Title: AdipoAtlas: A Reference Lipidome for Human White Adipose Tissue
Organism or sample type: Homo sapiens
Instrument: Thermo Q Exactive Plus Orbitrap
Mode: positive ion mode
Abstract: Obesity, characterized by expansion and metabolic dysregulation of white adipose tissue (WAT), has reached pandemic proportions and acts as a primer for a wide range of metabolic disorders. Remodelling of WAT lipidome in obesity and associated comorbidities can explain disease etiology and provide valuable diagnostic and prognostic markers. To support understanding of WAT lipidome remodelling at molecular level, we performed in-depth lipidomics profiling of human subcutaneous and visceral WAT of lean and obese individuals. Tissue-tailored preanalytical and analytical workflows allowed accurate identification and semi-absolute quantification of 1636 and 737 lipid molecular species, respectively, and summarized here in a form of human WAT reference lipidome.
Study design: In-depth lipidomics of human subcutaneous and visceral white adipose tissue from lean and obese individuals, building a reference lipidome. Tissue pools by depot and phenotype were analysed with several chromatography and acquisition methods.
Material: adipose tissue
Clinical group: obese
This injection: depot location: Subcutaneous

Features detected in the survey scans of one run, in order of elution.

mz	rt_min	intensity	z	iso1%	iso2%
770.012	5.10	2.2e5	-	-	-
274.975	5.10	5.2e5	-	-	-
430.265	5.12	7.1e5	-	-	-
769.511	5.12	2.4e5	-	-	-
316.002	5.13	4.4e5	-	-	-
198.997	5.13	2.7e5	-	-	-
176.023	5.15	2.7e6	-	-	-
223.097	5.17	4.0e5	-	-	-
199.006	5.19	2.2e5	-	-	-
504.368	5.20	2.8e5	3	68	-
633.356	5.20	2.3e5	-	-	-
755.997	5.21	4.3e5	1	20	-
198.997	5.21	2.5e5	-	-	-
423.275	5.22	2.3e6	2	41	-
298.150	5.22	3.5e5	-	-	-
163.098	5.22	2.3e5	-	-	-
303.105	5.23	2.7e5	-	-	-
218.975	5.23	3.0e5	-	-	-
313.285	5.23	2.4e5	-	-	-
321.290	5.24	6.5e5	1	23	-
465.286	5.28	2.6e6	2	51	-
741.981	5.28	9.6e5	2	51	-
755.495	5.28	5.7e5	-	-	-
499.286	5.28	4.1e5	-	-	-
467.764	5.28	2.7e5	2	49	-
792.025	5.28	2.1e5	-	-	-
214.095	5.30	3.9e5	-	-	-
628.427	5.31	5.5e5	1	39	-
191.980	5.33	2.9e5	-	-	-
452.278	5.34	9.6e5	2	41	-
214.095	5.35	3.3e5	-	-	-
274.201	5.35	2.0e5	-	-	-
421.259	5.36	4.3e5	2	48	-
427.390	5.37	1.2e6	1	22	-
425.374	5.37	3.2e5	1	36	-
500.331	5.37	2.4e5	-	-	-
443.765	5.37	2.0e5	2	52	-
214.084	5.38	4.5e5	-	-	-
530.432	5.38	3.8e5	1	47	-
199.189	5.40	9.5e5	1	6	-
217.089	5.40	4.1e5	-	-	-
214.095	5.41	3.8e5	-	-	-
778.511	5.42	2.1e5	-	-	-
239.106	5.44	1.9e6	1	11	-
466.329	5.44	1.0e6	-	-	-
467.333	5.47	2.6e5	-	-	-
214.085	5.48	5.7e5	-	-	-
194.118	5.48	2.5e5	-	-	-
198.997	5.48	2.0e5	-	-	-
178.134	5.48	1.2e6	1	14	-
464.314	5.48	1.2e6	1	25	-
247.144	5.48	1.2e6	1	14	-
223.097	5.49	4.0e5	-	-	-
199.006	5.49	2.2e5	-	-	-
153.114	5.50	2.8e5	-	-	-
151.098	5.50	2.6e5	-	-	-
399.358	5.51	1.5e6	1	27	-
661.528	5.52	3.5e5	-	-	-
519.043	5.52	2.7e5	3	106	-
160.023	5.54	2.0e5	-	-	-
742.984	5.55	2.3e5	-	-	-
298.150	5.55	6.6e5	1	14	-
460.280	5.56	2.0e5	-	-	-
303.105	5.57	5.0e5	1	11	-
438.298	5.58	2.7e6	1	22	4
741.479	5.58	1.4e6	-	-	-
566.428	5.59	2.4e5	-	-	-
158.154	5.61	1.9e6	1	12	-
175.975	5.61	2.5e5	-	-	-
201.002	5.61	2.4e5	-	-	-
153.114	5.61	4.1e5	-	-	-
151.098	5.61	3.1e5	-	-	-
210.028	5.61	3.1e5	-	-	-
421.260	5.61	3.0e5	-	-	-
236.985	5.61	2.8e5	-	-	-
156.981	5.61	2.2e5	-	-	-
445.288	5.63	1.1e6	2	41	-
163.098	5.63	5.3e5	-	-	-
217.050	5.65	2.1e6	-	-	-
393.309	5.66	4.2e5	1	27	-
223.097	5.68	4.1e5	-	-	-
194.054	5.68	5.0e5	-	-	-
530.325	5.68	2.0e5	1	35	-
196.052	5.69	4.8e5	-	-	-
526.293	5.69	3.9e5	1	34	-
614.383	5.69	2.3e5	-	-	-
202.180	5.70	7.0e5	1	14	-
487.801	5.70	5.5e5	2	32	-
158.081	5.71	4.6e5	-	-	-
528.309	5.71	2.2e5	-	-	-
214.096	5.72	3.4e5	-	-	-
524.275	5.73	2.6e5	1	25	-
487.299	5.74	1.0e6	-	-	-
151.108	5.74	2.8e5	-	-	-
270.624	5.74	2.0e5	-	-	-
176.023	5.74	2.5e6	-	-	-
150.105	5.74	1.4e6	-	-	-
429.373	5.74	2.2e5	-	-	-
152.102	5.75	1.1e6	-	-	-
317.259	5.75	2.6e5	-	-	-
